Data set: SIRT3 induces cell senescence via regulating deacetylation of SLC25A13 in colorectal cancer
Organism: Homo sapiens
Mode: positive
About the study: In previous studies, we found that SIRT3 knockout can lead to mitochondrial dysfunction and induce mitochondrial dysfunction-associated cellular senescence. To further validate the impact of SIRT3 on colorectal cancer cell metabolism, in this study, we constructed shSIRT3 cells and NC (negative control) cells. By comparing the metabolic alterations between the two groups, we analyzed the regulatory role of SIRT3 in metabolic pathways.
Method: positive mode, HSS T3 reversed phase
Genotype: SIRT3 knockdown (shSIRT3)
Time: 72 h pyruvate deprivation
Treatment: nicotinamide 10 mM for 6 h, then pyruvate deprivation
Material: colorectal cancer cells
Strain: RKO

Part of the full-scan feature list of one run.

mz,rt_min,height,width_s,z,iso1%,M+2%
359.999,3.05,3.5e5,6,-,-,-
744.123,3.06,5.0e6,12,1,27,9
119.035,3.06,4.4e6,7,-,-,-
208.063,3.06,2.1e6,14,-,-,-
152.031,3.06,1.4e6,13,-,-,-
236.969,3.06,6.2e5,16,-,-,-
246.976,3.06,6.0e5,10,-,-,-
371.999,3.06,5.9e5,9,-,-,-
274.971,3.06,4.5e5,4,-,-,-
137.050,3.08,4.7e6,13,-,-,-
139.049,3.08,2.8e6,14,-,-,-
274.080,3.08,1.8e6,11,-,-,-
137.035,3.08,1.7e6,9,-,-,-
108.044,3.08,1.2e6,5,-,-,-
541.045,3.08,7.0e5,13,-,-,-
281.967,3.08,6.0e5,13,-,-,-
797.034,3.08,5.4e5,6,1,79,-
373.007,3.08,3.6e5,8,-,-,-
136.992,3.09,2.7e6,8,-,-,-
137.097,3.09,2.6e6,11,-,-,-
113.023,3.09,1.1e6,104,-,-,-
162.075,3.09,1.0e6,21,-,-,-
229.974,3.09,7.0e5,6,-,-,-
157.122,3.09,4.5e5,6,-,-,-
172.059,3.11,1.6e6,10,-,-,-
120.065,3.11,8.8e5,153,-,-,-
390.010,3.11,4.6e5,13,-,-,-
258.107,3.12,5.4e6,9,1,11,-
102.055,3.12,2.8e6,4,-,-,-
85.065,3.12,1.4e6,102,-,-,-
248.031,3.12,3.2e5,3,-,-,-
219.018,3.12,3.1e5,16,-,-,-
101.096,3.13,5.1e6,57,-,-,-
126.066,3.13,3.2e6,10,1,7,-
206.065,3.13,1.0e6,12,-,-,-
135.044,3.13,3.4e5,29,-,-,-
290.133,3.15,8.8e5,7,-,-,-
79.018,3.15,4.3e5,9,-,-,-
190.106,3.15,3.2e5,25,-,-,-
373.103,3.15,3.0e5,6,-,-,-
166.085,3.16,4.2e5,15,-,-,-
306.118,3.16,3.4e5,7,-,-,-
379.126,3.16,3.0e5,10,-,-,-
102.055,3.18,3.3e6,10,-,-,-
98.984,3.18,2.6e6,19,-,-,-
138.054,3.18,2.2e6,28,-,-,-
248.148,3.18,8.7e5,9,-,-,-
297.241,3.18,3.2e5,8,-,-,-
118.086,3.19,3.6e6,5,-,-,-
116.070,3.19,3.6e6,319,-,-,-
171.148,3.19,1.5e6,14,1,13,-
108.044,3.19,1.3e6,50,-,-,-
124.075,3.19,4.1e5,11,-,-,-
219.133,3.19,3.4e5,11,-,-,-
152.070,3.21,2.8e6,12,1,12,-
215.080,3.21,7.2e5,9,-,-,-
134.059,3.21,6.7e5,8,-,-,-
87.081,3.24,2.7e6,5,-,-,-
269.210,3.24,4.1e5,31,-,-,-
211.205,3.24,3.9e5,12,-,-,-
156.076,3.25,3.1e6,10,1,7,-
138.066,3.25,5.1e5,10,-,-,-
153.090,3.25,3.7e5,12,-,-,-
227.101,3.27,6.0e5,10,-,-,-
280.083,3.27,4.2e5,22,-,-,-
630.067,3.28,2.5e6,45,1,23,-
405.007,3.28,1.2e6,39,-,-,-
646.037,3.28,4.0e5,26,-,-,-
223.987,3.28,3.4e5,11,-,-,-
298.094,3.30,1.1e6,22,-,-,-
83.049,3.30,7.3e5,330,-,-,-
132.096,3.31,1.5e6,7,-,-,-
302.109,3.31,3.9e5,10,-,-,-
123.080,3.31,3.3e5,24,-,-,-
971.141,3.31,3.2e5,16,-,-,-
227.199,3.31,3.2e5,32,-,-,-
137.041,3.33,1.3e6,20,-,-,-
167.069,3.33,5.3e5,14,-,-,-
125.096,3.33,4.7e5,26,-,-,-
132.094,3.33,4.6e5,17,-,-,-
132.152,3.33,4.2e5,9,-,-,-
350.056,3.33,3.7e5,12,-,-,-
304.112,3.33,3.7e5,7,-,-,-
138.054,3.34,4.0e6,12,-,-,-
126.091,3.34,3.0e5,17,-,-,-
81.070,3.36,5.2e6,23,-,-,-
159.064,3.36,4.0e5,28,-,-,-
237.220,3.36,4.0e5,36,-,-,-
167.081,3.36,3.7e5,13,-,-,-
196.002,3.36,3.2e5,20,-,-,-
217.950,3.36,2.9e5,13,-,-,-
136.075,3.37,4.0e6,4,-,-,-
102.055,3.37,3.2e6,7,-,-,-
366.095,3.37,2.3e6,10,1,14,-
660.996,3.37,2.0e6,47,-,-,-
140.070,3.37,7.7e5,78,-,-,-
96.841,3.37,7.6e5,4,-,-,-
663.004,3.37,3.2e5,23,-,-,-
349.052,3.39,3.4e6,14,-,-,-
235.960,3.39,6.5e5,20,-,-,-
127.075,3.39,4.5e5,23,-,-,-
230.065,3.39,4.3e5,7,-,-,-
89.940,3.39,3.6e5,24,-,-,-
123.116,3.39,3.5e5,14,-,-,-
779.022,3.39,2.9e5,9,-,-,-
437.132,3.40,5.1e5,21,-,-,-
154.086,3.40,4.5e5,16,-,-,-
141.015,3.40,3.3e5,18,-,-,-
282.099,3.40,3.0e5,18,-,-,-
132.053,3.42,4.9e5,8,-,-,-
503.924,3.42,3.7e5,29,-,-,-
1012.084,3.42,3.5e5,25,-,-,-
139.086,3.42,3.2e5,9,-,-,-
187.096,3.42,2.9e5,21,-,-,-
609.089,3.43,5.3e6,43,1,25,-
123.044,3.43,3.8e6,6,-,-,-
98.984,3.43,2.1e6,8,-,-,-
552.158,3.43,4.7e5,10,-,-,-
664.005,3.43,4.1e5,6,-,-,-
119.035,3.43,3.8e5,9,-,-,-
956.130,3.43,3.8e5,7,-,-,-
262.127,3.43,3.2e5,5,-,-,-
138.054,3.45,3.7e6,5,1,10,-
202.179,3.45,2.4e6,12,1,12,-
132.096,3.46,2.3e6,13,-,-,-
132.150,3.46,8.4e5,6,-,-,-
137.051,3.46,6.5e5,6,-,-,-
219.133,3.46,4.4e5,9,-,-,-
86.122,3.46,3.2e5,11,-,-,-
186.075,3.48,3.8e6,65,1,11,-
87.094,3.48,5.2e5,15,-,-,-
322.075,3.48,3.4e5,9,-,-,-
318.118,3.49,5.0e6,19,1,16,-
662.002,3.49,9.4e5,36,-,-,-
132.052,3.49,7.5e5,12,-,-,-
218.958,3.49,3.7e5,15,-,-,-
229.154,3.49,3.0e5,13,-,-,-
269.136,3.49,2.9e5,17,-,-,-
90.948,3.50,2.0e6,11,-,-,-
132.065,3.50,1.1e6,4,-,-,-
610.621,3.50,4.9e5,18,2,67,-
572.065,3.50,4.8e5,7,-,-,-
207.966,3.50,4.2e5,21,-,-,-
123.044,3.52,5.2e6,6,-,-,-
98.060,3.52,1.2e6,280,-,-,-
205.089,3.52,1.0e6,35,-,-,-
126.055,3.53,2.3e6,70,-,-,-
124.039,3.53,1.9e6,29,-,-,-
625.112,3.53,6.7e5,9,-,-,-
87.100,3.55,4.2e6,10,-,-,-
144.065,3.55,2.9e6,197,-,-,-
182.072,3.55,3.5e5,8,-,-,-
706.063,3.55,3.2e5,6,-,-,-
416.013,3.55,2.9e5,6,-,-,-
81.070,3.56,5.3e6,12,-,-,-
102.091,3.56,3.7e6,27,1,8,-
114.066,3.56,2.6e6,11,-,-,-
99.044,3.56,2.4e6,20,-,-,-
128.042,3.56,7.8e5,206,-,-,-
308.080,3.58,2.1e6,51,-,-,-
470.142,3.58,2.1e6,19,-,-,-
190.070,3.58,9.3e5,9,-,-,-
321.164,3.58,4.7e5,13,-,-,-
138.054,3.59,3.7e6,20,-,-,-
85.029,3.59,3.1e6,59,-,-,-
132.097,3.59,2.6e6,18,-,-,-
256.262,3.59,3.8e5,15,-,-,-
132.150,3.61,1.2e6,13,-,-,-
111.055,3.61,5.8e5,36,-,-,-
132.090,3.61,3.8e5,26,-,-,-
153.065,3.61,3.7e5,13,-,-,-
471.145,3.62,4.3e5,8,-,-,-
371.603,3.62,3.7e5,12,-,-,-
123.044,3.64,5.0e6,7,-,-,-
440.131,3.64,3.6e6,19,1,19,-
233.112,3.64,1.1e6,15,-,-,-
96.842,3.64,6.6e5,4,-,-,-
132.092,3.64,5.1e5,7,-,-,-
86.098,3.67,1.3e6,5,-,-,-
167.069,3.67,7.7e5,11,-,-,-
87.100,3.68,5.0e6,5,-,-,-
150.077,3.68,1.2e6,14,-,-,-
132.052,3.68,1.1e6,7,-,-,-
297.165,3.68,9.3e5,11,-,-,-
331.136,3.68,7.0e5,6,-,-,-
394.145,3.68,3.9e5,14,-,-,-
132.085,3.68,3.5e5,11,-,-,-
258.107,3.70,4.7e6,12,1,12,-
132.106,3.70,2.0e6,18,-,-,-
206.047,3.70,7.9e5,24,-,-,-
423.171,3.70,7.6e5,6,-,-,-
347.144,3.70,4.4e5,7,-,-,-
182.072,3.70,3.9e5,9,-,-,-
739.179,3.71,5.3e6,24,1,31,9
126.066,3.71,3.3e6,13,-,-,-
103.039,3.71,2.5e6,4,-,-,-
133.098,3.71,2.1e6,17,-,-,-
132.108,3.71,1.3e6,19,-,-,-
119.085,3.71,6.7e5,77,-,-,-
308.581,3.71,6.0e5,26,-,-,-
